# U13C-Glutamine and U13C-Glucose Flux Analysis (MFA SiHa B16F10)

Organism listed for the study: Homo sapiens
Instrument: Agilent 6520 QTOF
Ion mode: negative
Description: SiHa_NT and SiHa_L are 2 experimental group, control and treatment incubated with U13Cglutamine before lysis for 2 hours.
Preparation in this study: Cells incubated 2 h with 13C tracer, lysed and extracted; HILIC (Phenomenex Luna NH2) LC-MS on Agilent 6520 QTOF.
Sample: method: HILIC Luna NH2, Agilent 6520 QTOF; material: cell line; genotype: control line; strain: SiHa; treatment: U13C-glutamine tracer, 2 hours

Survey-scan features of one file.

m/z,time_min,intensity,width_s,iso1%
842.588,5.52,4.0e3,87,-
723.515,5.54,7.6e3,43,28
61.989,5.55,4.9e3,52,-
239.076,5.60,3.0e4,74,-
248.972,5.62,1.1e4,323,-
722.512,5.64,1.6e4,43,-
221.012,5.64,6.3e3,63,-
359.119,5.69,4.6e3,68,-
748.528,5.70,1.2e4,57,-
240.080,5.72,3.4e3,74,-
749.531,5.79,5.9e3,48,38
201.037,5.90,5.6e3,60,-
114.056,5.97,3.9e3,69,-
804.575,6.04,4.1e3,54,50
441.132,6.55,3.5e3,59,38
371.059,6.60,1.1e4,38,-
352.083,6.62,5.6e3,92,-
256.095,6.62,4.2e3,79,-
792.572,6.69,7.8e3,46,-
794.559,6.74,4.6e3,43,-
793.576,6.77,4.3e3,38,-
172.957,6.80,1.3e4,176,-
318.097,6.80,1.1e4,100,-
316.116,6.82,3.1e4,113,14
171.006,6.85,1.3e4,97,-
360.128,6.90,4.2e3,61,-
572.480,6.94,5.6e3,40,46
819.594,6.97,1.1e4,57,-
820.578,6.97,1.1e4,58,-
242.079,7.00,1.9e4,124,-
821.578,7.02,5.0e3,56,-
465.171,7.07,3.9e3,74,-
818.591,7.09,2.4e4,61,-
536.503,7.10,3.7e3,34,-
716.522,7.14,4.3e3,44,-
437.168,7.20,1.6e4,53,23
154.946,7.22,8.7e3,171,-
599.232,7.25,3.5e3,75,-
766.538,7.29,7.9e3,41,46
743.542,7.29,3.6e3,42,48
406.156,7.32,5.0e3,83,42
742.537,7.35,6.2e3,47,-
285.098,7.35,6.1e3,249,-
845.610,7.37,4.3e3,63,-
242.174,7.39,4.6e3,18,16
835.531,7.42,5.2e3,31,-
846.595,7.45,3.8e3,60,-
844.606,7.47,8.3e3,65,-
808.513,7.47,3.6e3,32,-
211.077,7.47,3.4e3,87,-
834.528,7.49,9.8e3,31,-
202.048,7.50,6.8e3,78,-
192.066,7.54,3.7e3,20,-
381.109,7.55,5.9e3,70,-
784.512,7.59,4.0e3,29,-
810.528,7.64,1.2e4,32,-
758.498,7.65,9.9e3,24,44
836.543,7.65,9.6e3,34,52
732.482,7.69,4.7e3,25,-
811.531,7.74,5.8e3,30,-
786.528,7.85,4.8e4,25,46
760.512,7.87,4.3e4,24,-
146.026,7.89,4.5e3,29,-
180.065,7.92,2.1e5,63,10
812.543,7.92,1.5e4,27,50
761.516,7.94,1.8e4,23,32
190.053,7.94,5.3e3,21,-
383.120,7.94,5.1e3,57,24
392.137,7.94,3.7e3,69,31
176.041,7.95,6.9e3,53,-
327.062,7.97,6.0e3,37,22
838.558,7.97,5.0e3,35,-
775.533,7.97,3.4e3,34,-
178.049,7.99,2.1e4,21,-
163.039,8.00,5.2e3,66,-
166.016,8.04,5.5e3,19,-
265.146,8.09,5.8e3,135,-
774.529,8.12,6.6e3,32,-
271.002,8.14,7.1e3,28,10
124.006,8.19,1.2e5,32,4
249.022,8.22,4.0e3,21,-
297.074,8.29,7.4e3,16,-
172.059,8.32,5.2e3,16,-
323.145,8.34,5.4e3,14,-
249.032,8.45,3.6e3,6,-
814.557,8.47,4.3e3,77,52
788.543,8.62,4.6e4,70,47
292.071,8.64,4.0e3,41,-
443.130,8.77,5.6e3,68,-
217.029,8.92,3.8e3,18,-
794.546,8.94,4.5e3,65,-
118.049,9.04,4.7e4,49,-
74.024,9.04,6.7e3,42,-
442.133,9.07,4.0e3,72,-
261.055,9.12,4.6e3,54,-
325.029,9.12,3.9e3,57,-
247.039,9.14,1.7e4,64,15
441.131,9.14,1.1e4,72,-
367.243,9.20,3.9e3,63,-
278.112,9.22,3.7e3,34,-
249.035,9.25,7.3e3,64,-
345.089,9.25,4.4e3,61,22
215.032,9.29,1.3e4,58,-
274.050,9.29,3.4e3,63,-
780.564,9.30,3.8e3,55,49
955.971,9.32,1.8e4,59,22
114.056,9.35,5.0e3,40,-
150.077,9.39,6.3e5,42,-
132.067,9.39,4.2e4,48,-
215.067,9.39,8.2e3,8,-
152.081,9.39,4.6e3,34,-
148.070,9.39,4.0e3,29,-
127.050,9.39,3.9e3,29,-
145.060,9.40,4.3e4,47,9
216.067,9.40,2.6e4,10,-
149.074,9.40,2.0e4,39,-
133.051,9.40,1.5e4,44,-
151.077,9.40,6.0e3,51,-
277.073,9.42,6.4e3,14,-
309.081,9.42,5.2e3,16,20
202.052,9.44,8.1e3,17,-
115.021,9.47,5.5e3,13,-
187.041,9.49,9.4e4,9,7
186.045,9.49,2.1e4,9,-
210.033,9.49,4.7e3,51,-
270.975,9.50,7.6e3,15,-
288.986,9.50,5.5e3,12,-
137.035,9.52,3.6e3,14,-
221.013,9.54,7.5e3,14,-
208.037,9.55,1.2e4,77,-
263.162,9.59,3.8e3,23,-
323.144,9.64,4.0e3,30,-
189.040,9.70,6.3e3,17,-
271.098,9.82,3.4e3,69,-
438.163,9.87,9.9e3,23,-
452.177,9.87,3.5e3,19,32
321.080,9.89,4.0e3,22,-
445.200,9.90,7.1e3,15,-
322.077,9.92,1.7e4,22,18
400.055,9.92,4.2e3,23,29
218.103,9.94,3.3e5,21,11
254.079,9.94,1.7e4,22,13
146.081,9.94,1.6e4,22,-
172.061,9.94,3.5e3,52,-
437.213,9.95,2.3e4,15,-
438.208,9.95,6.4e3,9,-
391.288,9.95,3.7e3,124,-
226.089,9.95,3.4e3,19,-
88.041,9.97,4.3e3,20,-
287.142,10.00,3.3e3,21,25
417.074,10.05,6.5e3,5,-
372.107,10.09,5.2e3,14,-
133.052,10.12,2.9e4,18,-
128.035,10.12,1.6e4,18,9
152.995,10.14,1.6e4,17,5
154.062,10.29,4.5e4,45,10
176.044,10.39,6.0e3,88,-
146.045,10.42,1.7e4,20,8
214.048,10.47,1.7e4,34,-
207.069,10.49,8.2e3,238,20
273.127,10.54,2.4e4,20,28
274.126,10.57,3.8e3,18,-
175.043,10.67,2.0e4,232,-
135.030,10.84,1.6e4,27,9
232.924,10.89,4.7e3,60,-
172.957,11.09,1.8e4,203,-
154.947,11.09,1.1e4,201,-
194.939,11.35,3.5e3,146,-
122.967,11.40,3.4e3,25,-
405.156,11.79,3.8e3,227,-
358.943,11.80,3.3e3,49,17
263.011,11.85,5.6e3,64,10
492.989,11.87,6.0e3,43,-
141.017,11.89,1.5e5,71,5
59.015,11.89,3.2e4,80,-
223.020,11.89,9.5e3,59,-
245.043,11.89,8.2e3,40,-
305.022,11.92,1.4e4,49,12
427.017,11.92,5.1e3,48,17
469.028,11.92,4.1e3,35,-
387.025,11.95,1.0e4,45,14
195.050,11.95,7.5e3,25,7
328.984,12.00,1.6e4,66,-
345.015,12.00,1.2e4,54,12
151.026,12.00,1.0e4,30,-
450.978,12.00,5.4e3,56,-
410.987,12.02,1.2e4,52,13
368.976,12.05,8.8e3,60,12
258.984,12.07,3.3e3,14,-
532.981,12.09,3.4e3,40,19
246.981,12.12,1.8e4,82,-
434.947,12.14,4.4e3,64,-
280.968,12.15,3.5e3,72,-
176.983,12.19,1.9e4,121,10
181.008,12.19,5.7e3,91,-
352.944,12.24,6.7e3,74,-
286.973,12.27,8.2e3,79,-
310.933,12.32,3.9e3,74,-
270.940,12.50,6.6e3,82,-
204.970,12.55,6.6e3,104,-
198.965,12.59,5.5e3,123,-
173.104,12.64,7.4e3,61,-
254.960,12.87,3.4e3,134,-
167.021,13.09,5.0e3,19,-
228.931,13.10,8.3e3,63,-
294.903,13.12,1.0e4,63,-
400.867,13.12,5.7e3,65,-
156.954,13.17,3.9e3,59,-
188.939,13.19,2.1e4,64,3
334.895,13.22,6.3e3,61,-
116.963,13.25,7.3e3,71,-
122.968,13.27,7.1e3,48,-
333.059,13.32,5.6e3,20,-
259.977,13.40,4.9e3,14,-
194.006,13.42,4.1e3,18,-
157.023,13.43,3.3e3,18,-
158.026,13.45,1.3e4,18,-
154.013,13.47,2.1e4,19,-
313.046,13.48,3.3e3,14,-
134.038,13.50,9.9e3,21,-
335.028,13.50,3.3e3,13,-
135.041,13.52,9.6e3,20,-
327.062,13.52,4.1e3,18,-
354.060,13.52,3.3e3,19,-
132.031,13.53,7.5e4,20,-
136.045,13.53,4.5e4,20,-
291.063,13.53,8.9e3,15,11
287.050,13.53,7.1e3,14,23
323.048,13.53,6.4e3,19,18
291.065,13.55,9.6e3,12,-
350.047,13.55,5.8e3,19,16
345.030,13.57,4.8e3,20,22
115.005,13.57,3.8e3,22,-
306.083,13.58,1.6e4,17,-
310.096,13.58,8.8e3,18,-
328.064,13.58,8.4e3,16,18
301.066,13.60,1.3e4,17,15
305.080,13.60,8.2e3,18,-
332.078,13.60,4.6e3,20,-
304.076,13.60,4.4e3,16,-
308.089,13.60,3.7e3,19,-
148.053,13.65,8.5e3,24,-
320.098,13.67,3.4e4,17,11
133.052,13.67,2.2e4,23,-
347.097,13.67,1.2e4,19,-
150.060,13.67,7.3e3,21,-
533.096,13.67,3.5e3,18,-
151.063,13.68,1.9e5,22,-
342.080,13.68,1.9e4,19,-
345.087,13.68,4.5e3,22,-
538.113,13.68,4.2e3,17,-
367.072,13.68,3.3e3,21,-
146.046,13.70,1.5e5,22,8
173.045,13.70,3.8e4,29,-
168.028,13.70,3.2e4,28,10
149.056,13.70,3.1e4,23,-
325.115,13.70,1.9e4,18,-
128.036,13.70,1.9e4,22,10
364.062,13.70,1.5e4,21,13
315.081,13.70,1.4e4,17,21
369.078,13.70,8.0e3,20,-
340.074,13.70,3.5e3,19,-
359.045,13.72,5.7e3,21,-
131.046,13.72,4.1e3,18,-
337.063,13.73,9.3e3,19,19
323.107,13.73,7.5e3,16,-
171.038,13.73,7.0e3,26,-
318.092,13.73,6.2e3,18,-
208.021,13.80,5.1e3,36,-
213.037,13.82,6.2e3,30,-
279.009,13.85,5.3e3,39,-
273.992,13.87,4.5e3,36,-
662.100,13.97,9.6e3,23,26
562.035,14.00,6.9e3,20,26
188.939,14.02,1.3e4,42,4
294.903,14.03,3.3e3,38,-
540.053,14.05,1.6e4,22,19
221.060,14.07,3.8e3,21,-
228.932,14.12,3.4e3,39,-
175.043,14.13,2.0e4,126,-
122.968,14.13,9.0e3,43,-
145.098,14.15,9.8e3,58,-
242.080,14.73,2.4e4,23,-
78.960,14.73,7.2e3,24,-
95.962,14.73,4.0e3,24,-
182.059,14.75,1.6e4,23,7
96.970,14.77,1.6e4,23,-
122.982,14.77,8.6e3,25,-
167.036,14.77,3.7e3,24,-
168.043,14.78,2.7e4,24,6
132.030,14.78,4.2e3,26,-
244.057,14.82,1.1e4,24,9
278.047,14.83,7.0e3,23,-
152.012,14.83,3.3e3,22,-
288.066,15.22,4.1e3,24,-
128.035,15.23,4.9e3,23,12
330.058,15.25,4.4e3,30,26
306.077,15.28,6.4e5,23,13
311.093,15.28,2.4e4,24,11
309.083,15.28,8.5e3,23,33
657.122,15.28,7.2e3,19,28
328.058,15.30,6.0e4,27,14
635.141,15.30,1.9e4,18,28
228.099,15.30,3.7e3,25,-
254.078,15.30,3.5e3,25,22
272.089,15.32,2.6e4,24,16
350.040,15.33,1.1e4,30,-
344.032,15.33,7.9e3,29,17
143.046,15.33,6.7e3,23,-
660.131,15.35,8.4e3,14,37
353.049,15.42,2.0e5,19,21
375.030,15.45,5.6e3,20,30
267.092,15.53,3.5e3,13,20
265.148,15.60,4.2e3,61,-
122.970,15.65,3.3e3,46,-
292.891,15.68,3.6e3,30,33
154.947,15.70,2.3e4,33,13
136.937,15.70,5.5e3,34,-
172.958,15.72,3.3e4,102,-
173.957,15.73,3.6e3,32,-
174.955,15.73,3.3e3,76,-
232.924,15.77,1.1e4,29,-
176.045,15.80,3.6e3,20,-
188.057,15.83,8.9e3,13,-
178.055,15.83,3.4e3,9,-
174.042,15.85,5.8e4,10,-
161.046,15.88,9.6e3,8,-
210.030,15.88,4.5e3,6,-
210.035,15.93,5.9e3,11,-
248.979,15.95,8.6e3,22,-
232.015,15.95,4.4e3,9,-
136.031,16.05,1.0e4,23,-
135.027,16.05,9.6e3,22,-
117.023,16.05,7.0e3,16,-
133.021,16.07,7.4e4,23,-
137.034,16.07,4.6e4,23,-
613.144,16.07,4.4e3,21,29
115.010,16.10,1.6e4,23,9
71.020,16.10,3.6e3,23,-
134.024,16.15,5.0e3,23,-
494.052,16.17,3.4e3,20,16
606.078,16.18,1.8e5,22,20
302.540,16.18,1.5e4,22,8
563.072,16.18,6.6e3,22,29
650.042,16.18,6.3e3,20,23
666.015,16.18,4.5e3,20,-
628.060,16.20,3.7e4,20,22
644.033,16.22,1.2e4,21,-
207.076,16.27,4.9e3,27,-
587.032,16.28,1.1e4,20,18
603.006,16.28,4.3e3,22,19
425.083,16.30,2.2e4,20,-
447.065,16.30,4.2e3,20,20
565.050,16.32,5.6e4,21,18
236.990,16.32,7.4e3,13,16
136.940,16.33,3.5e3,11,-
314.968,16.37,4.5e3,13,18
426.084,16.37,4.1e3,21,-
265.149,16.37,3.5e3,7,-
248.973,16.40,7.0e3,108,-
118.943,16.45,6.6e3,16,-
252.914,16.45,6.0e3,8,16
288.949,16.45,5.3e3,16,20
263.006,16.45,4.0e3,20,-
259.023,16.47,6.2e3,24,-
265.147,16.47,3.8e3,54,-
266.940,16.50,3.6e3,11,-
338.066,16.53,5.8e3,17,-
286.912,16.60,3.3e3,28,-
323.030,16.62,3.4e3,21,-
292.892,16.65,5.3e3,56,-
346.056,16.68,6.5e3,22,14
165.020,16.70,3.6e3,16,-
121.030,16.73,3.2e3,20,-
232.924,16.83,1.4e4,49,-
633.126,16.98,1.4e4,21,-
649.099,16.98,1.1e4,22,-
305.069,16.98,9.9e3,24,33
616.161,17.00,5.2e3,22,28
611.144,17.02,6.7e4,23,26
671.082,17.02,4.4e3,19,-
634.129,17.05,4.2e3,20,-
343.072,17.13,3.3e3,19,-
306.076,17.17,3.0e4,56,16
234.914,17.22,5.1e3,17,13
274.885,17.22,3.5e3,12,-
174.948,17.30,1.5e4,24,-
1041.034,17.45,6.2e3,9,-
982.999,17.45,4.4e3,4,-
980.017,17.47,2.7e5,3,21
119.036,17.47,3.4e4,4,11
805.983,17.47,3.1e4,3,15
195.906,17.47,3.0e4,33,-
1040.038,17.47,2.5e4,3,27
965.998,17.47,1.2e4,3,42
996.010,17.47,4.7e3,5,25
705.990,17.47,4.4e3,7,-
1001.918,17.47,4.0e3,5,18
999.920,17.47,3.9e3,4,-
194.906,17.48,1.8e5,32,-
